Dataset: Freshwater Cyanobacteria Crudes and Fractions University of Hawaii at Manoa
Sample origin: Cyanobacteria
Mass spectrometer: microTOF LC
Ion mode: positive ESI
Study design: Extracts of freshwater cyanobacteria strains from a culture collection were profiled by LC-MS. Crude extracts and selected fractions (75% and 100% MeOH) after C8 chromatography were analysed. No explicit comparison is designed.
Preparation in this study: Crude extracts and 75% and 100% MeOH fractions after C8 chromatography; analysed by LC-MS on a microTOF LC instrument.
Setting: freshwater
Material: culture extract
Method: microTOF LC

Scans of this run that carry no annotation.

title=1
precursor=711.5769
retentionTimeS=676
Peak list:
302.2156/73,
351.3262/55,
411.3795/44,
412.3109/64,
429.3510/44,
431.5178/60,
431.7430/60,
432.4055/55,
453.3174/62,
455.2739/41,
514.4083/48,
521.3277/55,
566.6036/57,
579.8506/44,
585.5594/51,
591.2497/69,
613.4815/179,
708.0140/55,
708.5965/44,
708.7354/62,
709.5889/310,
711.5773/999
$$$$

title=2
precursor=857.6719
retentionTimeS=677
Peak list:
209.0852/60,
222.1314/64,
267.1590/57,
279.2285/49,
281.1853/83,
525.3525/70,
540.8650/53,
549.1689/79,
673.6035/49,
688.4418/53,
708.9642/51,
737.5751/49,
812.0415/58,
833.2864/51,
837.8376/51,
841.7723/58,
852.0867/75,
853.7195/66,
854.5753/64,
855.5661/107,
855.7009/75,
857.6771/999
$$$$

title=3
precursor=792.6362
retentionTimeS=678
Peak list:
236.1497/360,
267.2007/75,
496.3939/146,
497.3024/125,
498.3878/139,
499.3734/93,
514.3987/298,
538.3405/98,
609.6182/75,
617.4108/66,
644.3956/57,
776.6423/571,
777.6447/180,
788.6079/89,
789.5952/68,
789.8594/105,
790.0760/86,
790.3006/246,
790.5403/239,
790.7981/164,
791.0742/155,
792.6361/999
$$$$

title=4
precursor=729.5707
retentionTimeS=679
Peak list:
211.0994/35,
313.2971/30,
387.2312/24,
393.2757/26,
416.3616/27,
434.3055/26,
444.1353/29,
449.3360/24,
537.5198/25,
586.0377/23,
602.7440/31,
629.4760/23,
657.6838/26,
666.0146/25,
685.4345/30,
693.2504/39,
694.4761/35,
719.5094/29,
724.8369/45,
726.5599/32,
727.0222/24,
729.5668/999
$$$$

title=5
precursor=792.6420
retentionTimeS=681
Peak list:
236.1529/534,
496.3829/58,
498.3745/114,
499.3735/71,
509.6051/54,
514.4028/500,
515.4019/136,
516.4194/80,
523.5569/58,
540.4796/52,
744.1335/60,
764.5118/54,
772.9607/84,
776.6422/945,
777.6439/542,
789.5670/97,
789.7428/95,
790.0314/90,
790.2751/103,
790.5474/276,
790.7316/65,
792.6389/999
$$$$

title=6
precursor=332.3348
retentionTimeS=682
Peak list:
191.1718/197,
212.2308/159,
222.1124/68,
240.2717/999,
241.1622/83,
248.1413/144,
275.8132/68,
283.1555/136,
315.1502/144,
330.7050/83
$$$$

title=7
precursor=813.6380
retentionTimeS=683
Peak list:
150.1282/64,
151.1374/40,
184.0823/37,
375.3569/36,
421.2773/42,
467.3079/40,
553.3296/36,
569.3685/50,
591.5021/117,
593.4683/37,
693.6197/38,
695.4340/41,
701.4482/38,
808.0806/37,
809.7281/148,
809.9318/146,
810.2078/44,
810.5563/53,
811.0609/83,
811.6475/69,
812.1245/129,
813.6448/999
$$$$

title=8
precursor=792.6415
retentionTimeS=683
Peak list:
236.1523/386,
237.1599/127,
279.2326/49,
410.7591/45,
496.3815/93,
497.3878/60,
514.4067/316,
515.4175/150,
751.4897/48,
776.6504/618,
777.6426/283,
778.4815/60,
778.6505/69,
788.7110/94,
789.1179/63,
789.3105/51,
789.5193/102,
790.0622/76,
790.2917/139,
790.5339/72,
791.0520/78,
792.6367/999
$$$$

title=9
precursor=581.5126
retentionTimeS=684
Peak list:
237.2286/31,
266.2742/40,
267.2721/112,
281.2692/40,
284.2936/33,
294.2021/46,
298.3411/45,
309.3157/49,
310.3031/37,
311.3257/58,
312.3388/34,
313.3310/34,
314.3586/31,
315.2634/31,
390.1469/42,
414.3224/73,
542.5267/42,
548.6111/270,
549.6081/39,
578.6044/187,
579.6249/129,
581.5154/999
$$$$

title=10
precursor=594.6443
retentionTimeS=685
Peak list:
268.3064/56,
296.3270/66,
298.3611/43,
309.3269/41,
310.3143/89,
315.2068/51,
325.3676/51,
326.2456/69,
327.3347/127,
340.3535/84,
368.3871/71,
521.5605/64,
558.5449/43,
572.0487/76,
577.1216/53,
590.3779/97,
591.5013/71,
592.0094/41,
592.3767/114,
592.6392/999,
594.6451/946
$$$$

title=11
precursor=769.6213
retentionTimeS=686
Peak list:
236.1499/30,
373.7285/45,
437.1905/38,
438.2174/33,
482.0428/35,
519.3210/47,
529.3781/46,
544.6668/48,
572.7045/35,
576.6929/44,
583.0940/35,
662.5644/33,
710.7305/41,
718.4667/46,
747.5806/31,
765.5168/50,
765.7109/65,
766.6223/57,
767.1226/33,
767.6309/45,
768.0264/64,
769.6178/999
$$$$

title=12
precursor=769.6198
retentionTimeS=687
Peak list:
236.1499/13,
311.2920/13,
313.2859/15,
347.2162/13,
348.2741/21,
413.3340/12,
419.2909/14,
500.3722/13,
539.3835/17,
549.6470/13,
587.3965/15,
663.4507/13,
700.4525/13,
714.1674/21,
718.1080/17,
753.7632/16,
765.9974/18,
766.5536/20,
766.7426/27,
767.6254/53,
767.9736/20,
769.6207/999
$$$$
